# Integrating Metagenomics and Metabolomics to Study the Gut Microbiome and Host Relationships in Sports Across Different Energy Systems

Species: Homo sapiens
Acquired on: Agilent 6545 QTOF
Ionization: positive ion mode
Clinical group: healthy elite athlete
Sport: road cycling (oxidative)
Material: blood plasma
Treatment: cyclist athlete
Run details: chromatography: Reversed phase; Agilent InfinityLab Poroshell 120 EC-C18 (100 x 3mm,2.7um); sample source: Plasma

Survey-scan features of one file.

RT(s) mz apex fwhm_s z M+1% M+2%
858 627.535 1.5e3 18 - - -
858 800.617 1.5e3 14 - - -
858 859.497 1.4e3 6 - - -
859 526.432 5.5e3 9 - - -
859 745.638 1.4e3 7 - - -
859 327.202 1.3e3 8 - - -
859 897.455 1.3e3 10 - - -
860 100.957 7.3e3 139 - - -
860 555.366 2.1e3 7 - - -
860 163.075 1.7e3 26 - - -
860 887.511 1.4e3 25 - - -
861 475.340 4.8e3 10 - - -
861 450.320 3.1e3 6 - - -
861 798.629 2.8e3 23 - - -
861 483.410 2.6e3 6 - - -
861 428.338 2.4e3 5 - - -
861 429.339 1.5e3 8 - - -
861 423.347 1.4e3 6 - - -
862 482.405 4.8e3 9 - - -
862 568.429 4.6e3 20 - - -
862 435.348 4.4e3 10 - - -
862 562.423 3.7e3 5 - - -
862 569.432 2.9e3 22 - - -
862 505.350 1.8e3 44 - - -
862 431.392 1.5e3 24 - - -
863 547.521 4.7e3 20 1 38 -
863 781.616 3.1e3 23 - - -
863 98.971 2.0e3 9 - - -
863 250.178 1.5e3 12 - - -
863 503.378 1.4e3 9 - - -
864 337.202 4.3e3 4 - - -
864 326.163 4.1e3 4 - - -
864 438.380 2.5e3 10 - - -
864 285.136 2.3e3 4 - - -
864 461.325 2.3e3 26 - - -
864 147.081 2.2e3 6 - - -
864 814.571 2.0e3 31 - - -
864 856.583 2.0e3 20 - - -
864 115.964 1.9e3 49 - - -
864 572.454 1.9e3 8 - - -
